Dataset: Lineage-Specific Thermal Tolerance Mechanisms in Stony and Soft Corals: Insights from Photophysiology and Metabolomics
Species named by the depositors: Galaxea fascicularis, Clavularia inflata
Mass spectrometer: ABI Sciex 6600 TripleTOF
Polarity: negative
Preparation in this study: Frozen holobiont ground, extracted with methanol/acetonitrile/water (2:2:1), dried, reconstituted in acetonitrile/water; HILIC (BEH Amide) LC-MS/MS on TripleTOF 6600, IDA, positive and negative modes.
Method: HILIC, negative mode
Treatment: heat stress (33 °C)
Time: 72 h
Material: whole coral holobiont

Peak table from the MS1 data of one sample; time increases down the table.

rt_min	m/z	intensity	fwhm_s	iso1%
6.10	500.9647	4.0e3	3	-
6.10	347.8852	2.7e3	3	-
6.10	582.9701	2.7e3	3	-
6.11	228.9313	3.2e4	4	-
6.11	334.8952	2.0e4	4	-
6.11	273.0070	1.3e4	5	7
6.11	312.9991	8.6e3	4	-
6.11	378.9696	7.4e3	4	-
6.11	395.0018	6.0e3	4	-
6.11	460.9727	5.0e3	4	-
6.11	418.9638	5.0e3	4	-
6.11	484.9336	4.8e3	3	-
6.11	272.9211	4.4e3	4	-
6.11	378.8831	3.4e3	3	-
6.11	566.9361	3.3e3	4	-
6.11	524.9251	2.7e3	3	-
6.11	162.9598	2.5e3	4	-
6.12	207.0358	1.2e4	6	7
6.12	122.9674	8.2e3	6	-
6.12	60.0173	2.9e3	238	-
6.12	335.0935	2.9e3	4	-
6.12	100.9854	2.5e3	8	-
6.13	127.0509	2.4e4	13	5
6.13	146.0644	7.4e3	12	-
6.13	109.0405	3.8e3	12	-
6.13	240.9636	2.7e3	9	-
6.17	230.0388	1.2e4	10	11
6.17	199.0212	3.6e3	3	-
6.17	641.3588	3.2e3	4	42
6.17	177.0397	3.1e3	3	-
6.18	782.2189	2.0e4	4	28
6.18	779.2441	1.3e4	4	34
6.18	117.0191	1.3e4	4	-
6.18	388.0741	1.0e4	4	23
6.18	851.2759	7.8e3	4	40
6.18	923.3345	3.4e3	4	44
6.18	73.0296	2.9e3	4	-
6.18	801.2268	2.8e3	4	23
6.18	410.0554	2.7e3	3	-
6.19	590.2945	5.1e3	4	-
6.19	741.2051	2.5e3	4	-
6.19	778.2056	2.4e3	3	-
6.20	203.1030	1.7e4	9	11
6.20	250.1437	2.3e3	8	-
6.21	275.1244	7.4e3	3	-
6.21	244.1661	4.6e3	6	14
6.21	373.1712	2.4e3	4	-
6.22	202.0711	9.3e3	6	8
6.22	246.0611	2.5e3	5	-
6.23	221.0658	2.7e3	4	-
6.24	310.1499	2.1e4	5	16
6.24	236.1133	1.7e4	5	12
6.24	312.1289	8.3e3	5	-
6.24	272.0857	8.0e3	9	-
6.24	371.1541	3.8e3	8	19
6.24	191.0551	3.4e3	4	-
6.24	113.0351	3.1e3	18	-
6.24	614.3495	2.5e3	3	38
6.25	299.0966	2.2e4	6	11
6.25	165.0399	1.1e4	5	-
6.25	250.1299	8.2e3	4	-
6.25	446.1497	8.0e3	7	19
6.25	173.0560	7.2e3	4	-
6.25	258.1452	6.1e3	3	10
6.25	403.1559	4.2e3	3	-
6.25	195.0496	4.0e3	14	-
6.25	545.2172	3.8e3	7	26
6.25	285.0806	3.7e3	3	-
6.25	988.5071	2.9e3	4	49
6.25	115.0395	2.7e3	5	-
6.30	242.0788	4.9e3	4	-
6.30	316.1149	4.3e3	4	-
6.31	171.0055	3.3e3	4	-
6.31	449.2121	3.2e3	4	25
6.31	600.3328	2.6e3	8	-
6.32	473.1595	2.3e4	8	20
6.33	404.1024	2.2e4	6	15
6.33	267.0106	1.6e4	10	-
6.33	341.1076	1.2e4	10	12
6.33	447.1891	3.7e3	4	21
6.33	601.3184	3.7e3	3	32
6.33	362.1305	2.6e3	3	-
6.35	488.1627	3.2e4	3	17
6.35	168.0270	1.5e4	5	6
6.35	314.0958	4.2e3	6	-
6.35	250.0285	2.6e3	5	-
6.36	128.0352	3.5e4	6	6
6.36	102.0558	1.8e4	5	5
6.36	315.0795	1.3e4	4	10
6.36	337.0597	6.3e3	3	-
6.36	595.2433	4.7e3	4	34
6.36	359.0433	4.5e3	4	-
6.36	231.0231	3.7e3	5	-
6.36	228.0364	3.5e3	5	17
6.36	528.0740	2.7e3	4	-
6.36	300.0797	2.7e3	5	-
6.36	244.0127	2.7e3	5	-
6.36	514.2993	2.6e3	5	33
6.36	471.1326	2.5e3	3	-
6.37	556.1618	7.8e3	3	18
6.37	529.1575	3.7e3	5	28
6.37	528.3116	2.6e3	6	30
6.38	214.0480	2.2e4	4	11
6.38	241.0114	1.2e4	3	-
6.38	423.0574	2.3e3	5	-
6.39	161.0451	1.8e4	5	6
6.39	383.1038	1.0e4	33	24
6.39	367.1047	8.5e3	5	14
6.39	473.2705	2.5e3	6	28
6.39	542.3268	2.4e3	6	39
6.40	280.1031	2.6e4	3	13
6.40	131.0460	1.7e4	5	6
6.40	359.1182	1.0e4	4	18
6.40	325.1239	7.6e3	5	16
6.40	261.0562	6.9e3	5	-
6.40	302.0844	4.1e3	3	-
6.40	104.0351	4.1e3	6	-
6.40	278.9807	4.0e3	5	15
6.40	153.0662	3.9e3	6	-
6.40	311.1083	2.8e3	4	-
6.40	284.0981	2.4e3	5	-
6.42	617.3067	3.5e4	4	37
6.42	444.1753	4.9e3	5	-
6.42	663.2725	3.3e3	3	30
6.42	505.2433	2.9e3	5	25
6.42	487.2852	2.5e3	7	-
6.45	287.1242	3.1e4	3	15
6.45	331.1142	2.9e4	3	19
6.45	269.1134	9.8e3	3	-
6.45	353.0929	9.7e3	3	16
6.45	256.0934	5.6e3	3	-
6.45	211.1080	3.7e3	3	-
6.45	243.1340	2.5e3	3	-
6.46	415.2286	3.7e3	7	-
6.47	372.2245	4.3e3	9	-
6.47	401.1280	3.5e3	3	-
6.48	132.0301	2.3e4	7	6
6.48	154.0118	3.4e3	6	-
6.48	88.0403	2.9e3	7	-
6.50	1039.4950	5.1e3	4	46
6.50	519.2410	3.5e3	3	-
6.50	273.0363	3.1e3	3	-
6.53	529.2713	6.5e3	4	25
6.53	616.2677	3.5e3	3	-
6.53	490.1911	2.4e3	5	26
6.54	625.2558	1.4e4	3	31
6.54	346.0551	4.5e3	6	-
6.54	544.3062	4.3e3	5	28
6.55	283.1040	2.7e3	11	13
6.56	160.0610	2.6e3	6	-
6.57	217.0830	3.1e3	6	-
6.59	558.3235	6.8e3	6	-
6.60	194.9051	6.7e3	12	-
6.63	359.1673	1.3e4	4	16
6.64	611.2393	5.1e3	4	23
6.64	514.2979	4.7e3	6	-
6.64	345.1773	4.7e3	4	-
6.64	473.2709	2.8e3	7	46
6.64	240.8700	2.3e3	3	-
6.66	274.1042	4.4e3	3	-
6.66	588.2495	4.0e3	2	-
6.67	231.0984	3.3e4	3	12
6.67	245.1137	2.7e4	4	12
6.67	154.0616	1.8e4	17	6
6.67	305.1340	1.3e4	3	11
6.67	491.2339	1.0e4	3	-
6.67	208.0222	6.9e3	3	-
6.67	513.2137	4.0e3	3	-
6.67	133.0139	3.7e3	12	-
6.67	230.0903	3.3e3	4	-
6.67	496.1744	2.7e3	6	24
6.67	487.1763	2.3e3	4	-
6.68	421.1547	3.9e3	4	-
6.68	247.0931	2.9e3	6	-
6.69	341.1080	2.7e3	9	21
6.69	119.0166	2.5e3	43	-
6.70	404.1030	1.0e4	10	15
6.70	515.2197	9.1e3	6	27
6.70	529.2353	4.3e3	4	26
6.71	632.2122	1.1e4	4	29
6.71	585.3334	2.6e3	4	30
6.71	671.3679	2.6e3	4	-
6.71	457.2760	2.5e3	5	-
6.71	709.3979	2.5e3	3	19
6.73	266.1505	2.3e3	9	-
6.75	618.1985	2.3e3	6	26
6.76	501.2042	1.0e4	5	26
6.76	154.9466	5.8e3	8	-
6.76	658.3744	3.5e3	6	-
6.76	94.9804	3.3e3	45	-
6.77	172.9574	6.1e3	9	9
6.79	530.2916	3.4e3	4	-
6.80	265.1472	2.0e4	32	-
6.80	194.9053	1.2e4	8	-
6.81	298.0690	5.4e3	2	-
6.81	236.9894	3.9e3	2	-
6.81	272.8824	2.4e3	7	-
6.83	385.6636	1.2e4	2	-
6.83	396.0351	2.9e3	2	-
6.83	487.1889	2.8e3	3	-
6.84	314.8644	1.8e4	4	8
6.84	259.8386	1.5e4	4	-
6.84	254.8936	6.4e3	4	-
6.84	434.8119	6.0e3	3	15
6.84	178.9498	5.0e3	4	-
6.84	156.9263	4.7e3	5	-
6.84	450.7885	4.4e3	3	-
6.84	232.8746	4.4e3	4	-
6.84	179.8821	4.0e3	4	-
6.84	560.8741	3.4e3	3	-
6.84	136.9377	3.0e3	12	-
6.84	218.9034	2.6e3	3	-
6.84	81.9529	2.5e3	2	-
6.84	195.9266	2.4e3	3	-
6.84	152.9172	2.3e3	4	-
6.85	216.9084	2.0e4	4	-
6.85	196.9235	1.7e4	3	-
6.85	330.8411	1.3e4	3	-
6.85	236.8828	1.1e4	3	-
6.85	97.9599	7.9e3	3	-
6.85	118.9415	7.2e3	4	-
6.85	456.8010	5.0e3	4	-
6.85	96.6588	4.9e3	3	-
6.85	176.9167	3.9e3	3	-
6.89	252.9141	1.4e4	4	10
6.89	196.8847	3.1e3	6	-
6.89	396.0361	2.7e3	2	-
6.90	593.0522	1.9e4	2	19
6.90	495.0835	1.1e4	2	24
6.90	358.8376	5.4e3	2	-
6.90	438.0632	5.0e3	2	-
6.90	275.1067	4.2e3	6	-
6.90	256.0930	3.9e3	6	14
6.90	620.7161	2.9e3	2	-
6.91	342.8641	1.6e4	3	7
6.91	500.7705	1.4e4	3	-
6.91	276.8427	6.9e3	3	-
6.91	740.6659	6.2e3	2	-
6.91	238.1382	6.0e3	3	-
6.91	294.8480	5.0e3	3	-
6.91	320.8818	4.3e3	3	-
6.91	762.6476	4.2e3	2	-
6.91	220.8805	3.8e3	2	-
6.91	278.8715	3.2e3	4	-
6.91	516.7389	2.6e3	2	-
6.92	420.8415	1.3e4	3	-
6.92	158.9254	1.2e4	3	-
6.92	78.9593	6.6e3	3	-
6.92	300.8555	4.9e3	2	-
6.93	274.1043	3.3e4	7	-
6.95	251.0780	8.1e3	14	13
6.95	272.8826	3.5e3	14	22
6.95	545.2552	2.6e3	2	-
6.96	163.0245	3.8e3	5	-
6.97	145.0612	2.4e3	14	-
6.98	333.0578	1.4e4	3	9
6.98	383.1024	3.0e3	4	17
6.99	415.1443	2.5e4	4	17
6.99	445.1292	1.0e4	3	-
6.99	558.3236	6.2e3	4	27
6.99	475.1659	4.9e3	4	21
6.99	382.1346	3.2e3	3	-
6.99	566.1545	3.0e3	4	9
6.99	451.1202	3.0e3	2	-
7.00	339.0933	3.4e3	6	15
7.00	473.1719	3.3e3	3	-
7.00	757.2983	2.4e3	3	30
7.02	141.0165	3.6e3	55	-
7.02	536.1452	3.6e3	3	-
7.02	728.4261	2.8e3	6	31
7.03	154.0617	5.1e3	37	-
7.05	607.1812	1.1e4	5	20
7.08	998.3133	1.2e4	6	43
7.08	565.0456	8.9e3	3	-
7.09	536.1367	1.8e4	3	21
7.10	396.0534	2.8e4	4	18
7.12	300.0482	2.4e4	8	10
7.12	615.2478	4.2e3	4	20
7.12	429.2444	3.6e3	7	24
7.12	629.2644	2.6e3	7	-
7.13	364.0186	4.1e3	4	-
7.13	747.3505	3.5e3	2	-
7.13	404.1029	3.5e3	12	-
7.14	503.1601	2.2e4	4	22
7.14	487.0980	1.3e4	4	15
7.14	563.1817	8.8e3	4	26
7.14	428.0248	7.3e3	4	-
7.14	547.1187	5.4e3	4	22
7.14	539.1368	3.9e3	4	16
7.14	785.4129	3.0e3	5	32
7.14	769.3173	2.8e3	3	-
7.16	216.1347	2.9e3	8	-
7.17	870.5038	9.0e3	5	49
7.19	445.0511	1.2e4	4	14
7.20	601.2300	2.3e3	6	30
7.20	302.1460	2.3e3	6	-
7.22	232.1299	2.9e3	8	-
7.26	275.1243	4.7e3	7	12
7.27	259.1408	6.3e3	6	11
7.29	659.2495	1.1e4	3	28
7.32	404.1030	1.0e4	4	16
7.33	341.1081	1.1e4	6	16
7.34	273.1560	2.4e3	6	-
7.34	485.1498	2.3e3	4	23
7.35	230.1252	5.8e3	18	8
7.36	275.0880	7.3e3	4	10
7.37	503.1598	1.5e4	6	21
7.37	563.1811	5.2e3	5	20
7.37	539.1371	3.7e3	6	17
7.37	658.2302	2.5e3	5	-
7.37	161.0451	2.5e3	5	-
7.37	425.1253	2.3e3	6	13
7.38	769.3160	2.7e3	6	35
7.43	831.3835	4.4e3	4	32
7.43	237.9069	2.4e3	3	-
7.44	339.9032	3.3e3	43	11
7.47	337.9045	7.4e3	117	-
7.47	699.3040	7.1e3	3	32
7.47	543.2874	4.1e3	6	-
7.50	403.1462	2.8e3	4	-
7.54	489.1210	2.3e3	9	-
7.82	635.2012	4.7e3	5	19
7.82	698.1968	3.3e3	5	26
7.83	136.9363	3.0e3	40	-
7.86	575.0902	5.0e3	6	25
7.86	248.0725	4.4e3	2	-
7.87	257.0774	2.2e4	6	-
7.87	559.1195	1.2e4	6	29
7.87	1031.3310	6.8e3	2	52
7.87	404.1291	6.4e3	4	13
7.87	513.5242	5.8e3	3	-
7.87	1053.3090	5.7e3	2	56
7.87	539.1348	4.7e3	6	20
7.87	615.0833	4.2e3	2	22
7.87	1075.2863	3.8e3	2	52
7.87	781.3163	3.3e3	3	-
7.87	128.0351	3.2e3	6	-
7.87	613.1301	2.7e3	6	-
7.87	239.0663	2.6e3	6	10
7.87	619.1264	2.3e3	6	42
7.90	336.8977	2.4e3	9	-
7.92	538.1401	1.5e4	6	-
7.92	553.1096	1.4e4	6	22
7.92	1031.3318	6.5e3	2	-
7.92	257.5794	4.8e3	6	-
7.92	497.1522	4.4e3	2	-
7.92	191.0195	4.4e3	9	6
7.92	593.1398	3.9e3	2	-
7.92	615.0855	3.5e3	2	-
7.92	635.1041	3.5e3	6	28
7.96	238.8914	2.3e4	4	-
7.96	217.0026	2.0e4	218	-
7.96	320.8652	3.5e3	2	-
7.96	356.8047	2.8e3	2	-
7.97	201.0254	3.1e4	217	21
7.97	340.8358	1.1e4	3	-
7.97	174.9920	7.7e3	168	-
7.97	400.8474	6.5e3	3	11
7.97	272.8826	3.5e3	13	-
8.00	558.6124	1.4e4	2	43
8.00	1118.2324	1.0e4	3	46
8.02	159.0144	4.9e3	166	20
8.04	577.1975	6.9e3	3	-
8.05	728.2090	2.6e4	3	28
8.05	725.2338	1.0e4	3	32
8.05	640.1910	2.9e3	3	-
8.06	665.2127	1.9e4	3	28
8.09	321.5986	9.0e3	3	28
8.09	666.1837	6.6e3	2	-
8.13	1193.3769	2.4e3	3	44
8.20	797.2544	7.9e3	3	27
8.25	398.8234	1.5e4	3	-
8.31	632.1972	1.8e4	3	50
8.31	662.2071	3.8e3	4	91
8.32	890.2630	5.3e3	2	29
8.32	827.2670	4.6e3	3	30
8.38	959.3099	4.1e3	3	45
8.40	478.7900	2.4e3	4	-
8.58	338.8926	3.8e3	47	-
9.18	78.9596	7.3e3	90	-
9.18	203.0232	5.3e3	170	-
9.18	236.9917	3.8e3	108	-
9.18	267.1456	3.0e3	84	-
9.24	336.8972	2.7e3	68	-
9.58	439.1108	2.8e3	71	-
9.67	176.8949	2.6e3	95	-
9.67	196.9040	2.4e3	86	9
9.68	339.9030	6.7e3	10	14
9.68	194.9056	2.6e4	104	-
9.68	337.9038	1.4e4	15	-
9.69	174.9543	3.6e3	78	-
9.70	172.9576	3.2e4	60	-
9.70	136.9365	1.0e4	58	-
9.71	154.9471	3.2e4	41	-
9.71	166.9831	5.0e3	73	-
9.71	313.9297	4.1e3	9	-
9.71	173.9571	3.7e3	55	-
9.71	155.9466	3.6e3	41	-
9.71	156.9441	2.9e3	71	-
9.71	274.8809	2.7e3	21	-
